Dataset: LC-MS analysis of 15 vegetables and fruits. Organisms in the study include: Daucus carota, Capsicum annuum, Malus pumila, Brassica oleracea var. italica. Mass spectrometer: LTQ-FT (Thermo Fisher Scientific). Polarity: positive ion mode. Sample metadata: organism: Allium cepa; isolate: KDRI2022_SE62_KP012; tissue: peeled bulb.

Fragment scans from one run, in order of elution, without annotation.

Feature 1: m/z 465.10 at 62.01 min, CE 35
ProductMz | Int.
303.01 | 100

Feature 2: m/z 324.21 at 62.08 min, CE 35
ProductMz | Int.
212.08 | 4
268.13 | 100

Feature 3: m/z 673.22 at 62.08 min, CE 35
ProductMz | Int.
204.22 | 11
268.76 | 17
287.11 | 20
411.30 | 9
429.48 | 35
462.93 | 19
484.70 | 22
490.04 | 29
500.52 | 29
511.93 | 14
525.11 | 16
527.63 | 33
541.31 | 19
558.35 | 14
596.95 | 20
598.82 | 28
599.63 | 30
629.49 | 51
634.90 | 12
650.07 | 12
654.38 | 99
655.01 | 100

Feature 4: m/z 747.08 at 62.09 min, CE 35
ProductMz | Int.
303.22 | 25
327.23 | 35
367.71 | 38
384.24 | 14
435.24 | 48
441.04 | 73
470.52 | 100
578.10 | 31
585.38 | 39
595.81 | 36
598.66 | 25
599.30 | 56
610.90 | 22
619.55 | 29
675.66 | 58
700.35 | 18
701.09 | 35
719.93 | 46
729.02 | 42
746.88 | 20

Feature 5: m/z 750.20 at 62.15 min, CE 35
ProductMz | Int.
338.04 | 31
372.17 | 13
465.20 | 63
475.91 | 26
545.45 | 15
551.26 | 32
588.63 | 38
591.92 | 10
615.11 | 16
621.27 | 50
625.25 | 100
652.54 | 30
677.32 | 45
703.42 | 30
705.53 | 61
706.95 | 14
712.90 | 82
731.76 | 82
740.44 | 31

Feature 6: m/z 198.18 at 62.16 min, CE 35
ProductMz | Int.
66.94 | 15
68.89 | 38
70.86 | 14
71.90 | 17
78.88 | 21
80.92 | 56
82.91 | 88
85.96 | 16
92.94 | 38
94.96 | 46
96.89 | 100
99.98 | 17
106.95 | 63
108.87 | 14
110.88 | 41
113.96 | 22
121.00 | 65
128.06 | 34
135.00 | 19
151.93 | 73
170.06 | 45
180.01 | 52

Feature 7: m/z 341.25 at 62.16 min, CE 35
ProductMz | Int.
120.90 | 2
135.06 | 4
146.96 | 3
173.20 | 3
205.15 | 2
209.03 | 2
247.08 | 4
251.10 | 3
295.09 | 3
313.20 | 2
323.23 | 100

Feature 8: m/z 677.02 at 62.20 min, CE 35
ProductMz | Int.
215.07 | 5
255.14 | 13
270.84 | 6
309.10 | 7
311.69 | 10
489.10 | 9
497.05 | 9
515.42 | 5
562.03 | 14
583.08 | 10
630.56 | 17
635.81 | 39
645.25 | 13
649.87 | 6
658.22 | 9
659.21 | 100

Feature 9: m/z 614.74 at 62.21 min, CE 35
ProductMz | Int.
204.16 | 20
290.02 | 21
330.04 | 27
339.10 | 100
355.29 | 22
403.40 | 27
405.11 | 25
422.11 | 30
443.32 | 43
460.41 | 53
476.49 | 49
484.91 | 70
485.97 | 31
512.55 | 24
517.38 | 90
519.40 | 18
536.08 | 25
556.49 | 85
582.58 | 21
591.37 | 19
596.45 | 92
597.14 | 80

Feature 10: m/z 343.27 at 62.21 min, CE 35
ProductMz | Int.
307.21 | 5
325.13 | 100

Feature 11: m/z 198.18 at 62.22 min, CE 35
ProductMz | Int.
66.89 | 24
68.89 | 41
70.81 | 17
71.89 | 20
78.86 | 28
80.90 | 50
82.94 | 100
85.97 | 25
92.91 | 34
94.94 | 44
96.92 | 70
99.93 | 31
106.80 | 48
110.77 | 30
113.97 | 34
121.02 | 50
128.03 | 27
134.90 | 29
151.92 | 72
155.97 | 17
169.98 | 41
179.97 | 73

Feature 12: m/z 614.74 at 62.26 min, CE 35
ProductMz | Int.
219.15 | 98
296.01 | 22
314.72 | 20
369.44 | 24
373.04 | 18
428.65 | 18
452.32 | 24
453.52 | 27
479.08 | 54
484.98 | 100
497.19 | 21
514.30 | 24
532.31 | 25
541.03 | 54
542.02 | 70
550.08 | 60
574.10 | 18
579.18 | 28
581.77 | 40
597.03 | 43
598.71 | 38
606.68 | 31

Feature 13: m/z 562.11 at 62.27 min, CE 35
ProductMz | Int.
202.00 | 8
219.07 | 59
251.00 | 21
254.88 | 29
286.96 | 3
329.82 | 5
348.12 | 32
358.77 | 10
374.97 | 4
383.86 | 4
405.35 | 3
432.85 | 100
454.05 | 5
479.58 | 6
485.81 | 11
487.00 | 24
498.87 | 5
516.11 | 6
520.49 | 3
533.35 | 3
543.51 | 13
544.43 | 8

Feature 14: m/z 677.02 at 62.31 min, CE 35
ProductMz | Int.
252.95 | 33
280.86 | 19
482.12 | 39
491.03 | 39
511.25 | 20
514.63 | 51
515.65 | 21
517.45 | 30
543.08 | 23
563.50 | 33
579.34 | 17
587.65 | 47
596.53 | 100
617.61 | 29
630.04 | 19
633.10 | 23
636.02 | 44
638.07 | 26
645.59 | 41
657.99 | 76
658.86 | 19
659.73 | 19

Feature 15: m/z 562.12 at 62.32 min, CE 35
ProductMz | Int.
178.96 | 6
201.94 | 7
219.04 | 60
251.05 | 17
254.85 | 22
288.21 | 3
308.00 | 4
330.03 | 8
348.12 | 51
356.85 | 3
429.60 | 5
432.93 | 100
454.09 | 5
458.64 | 3
486.20 | 11
487.09 | 19
497.88 | 4
507.75 | 6
517.28 | 7
543.57 | 6
544.23 | 11
545.13 | 5

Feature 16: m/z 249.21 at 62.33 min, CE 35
ProductMz | Int.
100.88 | 6
114.89 | 26
116.91 | 13
132.60 | 4
172.27 | 3
172.98 | 100
175.00 | 9
189.00 | 5
191.14 | 3
193.14 | 4
202.91 | 6
206.97 | 5
213.03 | 4
220.00 | 2
221.04 | 8
231.06 | 27
232.16 | 2

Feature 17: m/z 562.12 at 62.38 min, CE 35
ProductMz | Int.
178.99 | 3
201.99 | 6
219.02 | 51
251.09 | 7
252.94 | 4
254.86 | 27
272.93 | 3
308.23 | 3
329.88 | 3
348.19 | 35
356.93 | 3
358.66 | 8
380.09 | 5
414.21 | 3
433.00 | 100
453.88 | 6
485.74 | 3
487.01 | 15
520.62 | 4
543.20 | 7
544.08 | 6
545.11 | 2

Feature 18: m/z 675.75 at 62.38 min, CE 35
ProductMz | Int.
303.25 | 74
354.62 | 25
382.10 | 39
477.89 | 22
482.65 | 30
499.10 | 18
511.07 | 22
539.83 | 36
561.31 | 21
585.38 | 39
628.94 | 80
630.07 | 34
655.09 | 23
657.64 | 100
658.42 | 39

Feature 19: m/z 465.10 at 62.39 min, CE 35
ProductMz | Int.
303.06 | 100

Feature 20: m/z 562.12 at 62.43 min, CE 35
ProductMz | Int.
170.06 | 3
179.01 | 6
219.00 | 76
244.98 | 3
251.04 | 10
253.07 | 12
254.74 | 32
308.20 | 5
330.07 | 7
348.13 | 48
359.00 | 9
380.32 | 9
432.34 | 13
432.96 | 100
438.01 | 3
454.22 | 5
486.17 | 5
487.12 | 15
487.86 | 3
516.11 | 5
524.27 | 4
543.78 | 14

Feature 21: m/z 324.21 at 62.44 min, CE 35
ProductMz | Int.
212.13 | 3
268.11 | 100

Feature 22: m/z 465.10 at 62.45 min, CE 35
ProductMz | Int.
303.02 | 100

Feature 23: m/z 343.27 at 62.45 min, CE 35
ProductMz | Int.
307.19 | 5
325.24 | 100
326.02 | 2

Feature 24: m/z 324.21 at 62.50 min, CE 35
ProductMz | Int.
212.04 | 3
268.13 | 100

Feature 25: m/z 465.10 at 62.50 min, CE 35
ProductMz | Int.
303.07 | 100

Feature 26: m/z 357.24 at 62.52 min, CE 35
ProductMz | Int.
245.25 | 3
311.21 | 3
315.90 | 9
321.16 | 8
339.19 | 100

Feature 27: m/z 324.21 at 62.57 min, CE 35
ProductMz | Int.
212.09 | 3
268.11 | 100
306.14 | 2

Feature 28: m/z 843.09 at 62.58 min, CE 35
ProductMz | Int.
246.13 | 46
434.32 | 92
567.18 | 59
595.87 | 25
630.33 | 51
637.27 | 21
681.36 | 41
716.51 | 45
727.86 | 28
744.98 | 20
783.26 | 23
785.81 | 91
798.02 | 59
807.17 | 73
812.88 | 100
823.66 | 42
825.53 | 75

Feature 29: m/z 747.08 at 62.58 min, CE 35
ProductMz | Int.
233.21 | 37
329.02 | 44
410.32 | 53
411.24 | 92
418.30 | 33
446.04 | 40
469.22 | 44
491.10 | 100
511.02 | 69
514.72 | 22
528.53 | 24
543.59 | 38
544.96 | 17
614.36 | 49
620.19 | 26
633.04 | 55
668.32 | 38
728.81 | 84

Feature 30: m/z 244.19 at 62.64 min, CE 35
ProductMz | Int.
198.09 | 5
226.11 | 100

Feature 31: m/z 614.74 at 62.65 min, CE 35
ProductMz | Int.
251.07 | 11
264.53 | 14
272.76 | 28
282.95 | 15
306.89 | 25
347.27 | 26
367.04 | 14
382.22 | 11
415.39 | 10
429.56 | 11
453.11 | 10
476.60 | 17
484.87 | 100
517.28 | 13
525.11 | 18
539.00 | 22
540.23 | 11
557.41 | 14
558.38 | 15
576.08 | 13
596.09 | 24
597.23 | 72

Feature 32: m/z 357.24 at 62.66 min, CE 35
ProductMz | Int.
245.19 | 3
311.04 | 3
315.80 | 6
321.14 | 7
339.19 | 100

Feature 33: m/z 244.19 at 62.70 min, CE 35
ProductMz | Int.
198.09 | 4
226.07 | 100

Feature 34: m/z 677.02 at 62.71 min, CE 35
ProductMz | Int.
283.23 | 26
307.26 | 11
338.33 | 19
370.23 | 16
450.52 | 24
454.08 | 19
472.73 | 21
477.38 | 32
501.37 | 14
515.17 | 12
530.21 | 10
562.29 | 36
577.04 | 14
591.51 | 23
599.00 | 13
617.10 | 11
621.05 | 16
622.29 | 28
623.00 | 26
658.51 | 73
659.39 | 100
660.22 | 13

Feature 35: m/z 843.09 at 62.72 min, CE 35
ProductMz | Int.
407.23 | 53
596.07 | 10
674.52 | 9
679.05 | 15
711.53 | 52
713.11 | 12
722.09 | 17
725.55 | 30
746.72 | 22
783.19 | 23
796.11 | 7
810.84 | 18
820.70 | 100
828.74 | 47

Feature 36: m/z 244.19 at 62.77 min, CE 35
ProductMz | Int.
198.03 | 3
226.07 | 100

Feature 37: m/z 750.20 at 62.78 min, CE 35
ProductMz | Int.
259.16 | 11
367.18 | 16
442.96 | 16
487.09 | 16
496.20 | 41
500.19 | 20
595.18 | 16
604.18 | 21
626.11 | 27
638.89 | 21
660.86 | 71
685.73 | 18
690.55 | 22
703.27 | 12
704.15 | 35
728.92 | 21
731.01 | 14
731.93 | 100
732.63 | 54
733.41 | 20
741.39 | 50
742.16 | 14

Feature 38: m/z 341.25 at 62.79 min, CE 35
ProductMz | Int.
108.95 | 3
134.93 | 3
146.89 | 3
156.98 | 2
217.20 | 2
245.31 | 2
247.22 | 4
283.19 | 3
304.31 | 6
305.30 | 11
322.49 | 15
323.21 | 100

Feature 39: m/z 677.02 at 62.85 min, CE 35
ProductMz | Int.
317.07 | 12
369.40 | 58
441.27 | 37
499.27 | 75
516.36 | 28
532.17 | 47
534.39 | 35
545.43 | 18
590.51 | 74
597.19 | 12
603.10 | 30
617.30 | 49
619.17 | 78
629.33 | 30
637.04 | 31
644.78 | 39
645.41 | 100
649.87 | 61
657.14 | 96
658.26 | 90
659.20 | 87
676.76 | 82

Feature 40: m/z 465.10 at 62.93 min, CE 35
ProductMz | Int.
303.04 | 100

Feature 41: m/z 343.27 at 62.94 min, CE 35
ProductMz | Int.
307.21 | 5
325.18 | 100

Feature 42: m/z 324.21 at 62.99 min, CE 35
ProductMz | Int.
212.05 | 3
268.12 | 100
306.11 | 2

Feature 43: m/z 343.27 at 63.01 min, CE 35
ProductMz | Int.
307.13 | 6
325.22 | 100

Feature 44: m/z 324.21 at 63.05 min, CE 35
ProductMz | Int.
212.03 | 3
268.10 | 100
306.15 | 2

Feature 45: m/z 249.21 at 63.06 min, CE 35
ProductMz | Int.
100.91 | 7
114.90 | 40
116.76 | 8
135.03 | 3
146.82 | 3
161.00 | 3
172.99 | 100
174.92 | 9
184.94 | 2
188.99 | 3
193.05 | 2
203.16 | 6
206.91 | 3
207.97 | 2
213.03 | 3
220.03 | 3
221.07 | 12
231.04 | 32
231.93 | 2

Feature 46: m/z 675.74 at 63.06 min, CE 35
ProductMz | Int.
210.94 | 24
220.13 | 17
303.03 | 77
304.07 | 33
318.65 | 8
353.47 | 12
421.35 | 11
495.11 | 60
496.29 | 37
513.51 | 16
549.47 | 45
552.01 | 15
555.88 | 12
570.30 | 17
577.24 | 30
579.87 | 9
583.80 | 31
587.08 | 36
602.49 | 24
638.97 | 20
655.59 | 100
657.03 | 63

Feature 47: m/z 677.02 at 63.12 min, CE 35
ProductMz | Int.
278.23 | 32
293.50 | 28
333.30 | 23
471.03 | 35
508.97 | 39
517.19 | 24
553.25 | 18
564.62 | 41
587.08 | 73
599.94 | 18
611.86 | 38
613.06 | 29
619.48 | 43
620.92 | 20
632.07 | 42
639.05 | 80
640.29 | 42
644.60 | 50
653.87 | 100
658.20 | 75
659.19 | 71
668.06 | 45

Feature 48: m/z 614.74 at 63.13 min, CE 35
ProductMz | Int.
210.04 | 18
305.08 | 24
329.28 | 20
413.37 | 28
422.35 | 25
434.28 | 31
452.84 | 19
469.16 | 41
484.90 | 100
499.15 | 18
505.06 | 22
524.13 | 52
538.91 | 19
540.14 | 31
541.92 | 55
551.07 | 68
568.28 | 27
570.42 | 46
571.40 | 40
587.61 | 26
596.17 | 94
597.19 | 45

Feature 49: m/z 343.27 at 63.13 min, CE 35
ProductMz | Int.
307.12 | 3
325.29 | 100

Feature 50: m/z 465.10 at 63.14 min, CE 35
ProductMz | Int.
303.06 | 100

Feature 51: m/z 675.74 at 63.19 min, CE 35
ProductMz | Int.
230.76 | 23
298.18 | 26
303.10 | 100
338.32 | 37
432.58 | 24
441.27 | 22
496.27 | 26
504.59 | 24
511.30 | 29
517.02 | 24
525.42 | 23
540.49 | 76
549.69 | 27
573.15 | 21
598.12 | 24
609.76 | 32
613.59 | 44
629.66 | 76
630.32 | 25
639.92 | 32
648.03 | 29
658.10 | 56

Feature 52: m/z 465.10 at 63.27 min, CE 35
ProductMz | Int.
303.07 | 100

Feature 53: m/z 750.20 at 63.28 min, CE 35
ProductMz | Int.
383.39 | 14
407.03 | 16
512.13 | 24
513.28 | 11
556.73 | 9
593.68 | 14
620.34 | 40
644.28 | 13
667.64 | 14
668.56 | 15
690.38 | 18
707.52 | 10
712.98 | 16
726.93 | 19
731.44 | 100
732.17 | 100

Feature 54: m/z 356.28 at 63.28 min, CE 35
ProductMz | Int.
149.04 | 2
285.34 | 2
293.20 | 3
302.38 | 3
314.92 | 11
320.40 | 3
332.52 | 3
338.23 | 100
339.12 | 4

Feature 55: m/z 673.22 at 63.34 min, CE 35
ProductMz | Int.
220.86 | 27
267.19 | 17
282.38 | 28
313.13 | 20
331.27 | 24
339.43 | 23
352.00 | 19
374.19 | 23
386.00 | 16
429.44 | 14
499.97 | 18
521.61 | 18
530.24 | 20
536.37 | 20
538.41 | 23
554.55 | 17
582.87 | 27
584.17 | 100
599.87 | 16
652.53 | 26
653.94 | 22
655.24 | 61

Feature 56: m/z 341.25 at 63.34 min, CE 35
ProductMz | Int.
108.98 | 2
134.95 | 5
149.15 | 2
161.05 | 3
247.15 | 5
253.12 | 2
305.21 | 4
323.31 | 100

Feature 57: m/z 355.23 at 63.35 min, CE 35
ProductMz | Int.
283.18 | 2
315.95 | 3
321.21 | 9
339.20 | 100

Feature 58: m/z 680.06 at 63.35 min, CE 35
ProductMz | Int.
219.21 | 8
249.02 | 7
273.02 | 3
289.29 | 5
308.18 | 3
348.22 | 7
355.04 | 5
389.10 | 4
403.48 | 3
441.34 | 3
483.92 | 5
515.58 | 5
518.18 | 3
532.93 | 36
544.46 | 4
550.04 | 50
550.91 | 6
587.09 | 5
605.08 | 18
661.36 | 6
662.07 | 100
671.07 | 4

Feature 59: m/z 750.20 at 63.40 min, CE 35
ProductMz | Int.
307.03 | 26
358.30 | 20
376.30 | 18
385.01 | 28
449.39 | 12
536.18 | 21
653.34 | 35
658.77 | 26
687.42 | 39
702.46 | 50
713.11 | 18
713.82 | 43
729.55 | 46
732.60 | 100
735.82 | 62

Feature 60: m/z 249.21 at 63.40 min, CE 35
ProductMz | Int.
100.95 | 2
114.24 | 2
114.91 | 32
117.00 | 14
172.94 | 100
175.01 | 9
189.06 | 8
191.09 | 3
192.91 | 5
203.08 | 3
203.97 | 3
207.17 | 4
207.97 | 5
221.07 | 10
231.02 | 30
231.93 | 4

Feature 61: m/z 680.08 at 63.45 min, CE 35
ProductMz | Int.
217.22 | 3
219.11 | 8
257.03 | 3
312.99 | 3
420.91 | 3
435.96 | 3
443.96 | 6
445.20 | 3
459.04 | 3
492.52 | 3
503.39 | 3
515.82 | 5
517.89 | 9
533.02 | 31
549.83 | 13
550.92 | 11
605.15 | 4
627.93 | 7
644.06 | 3
656.57 | 3
659.48 | 3
661.98 | 100

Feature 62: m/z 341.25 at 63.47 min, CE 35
ProductMz | Int.
245.19 | 2
247.09 | 4
283.18 | 2
299.35 | 3
305.26 | 5
323.28 | 100
341.04 | 2

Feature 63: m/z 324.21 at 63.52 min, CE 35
ProductMz | Int.
212.01 | 3
268.14 | 100
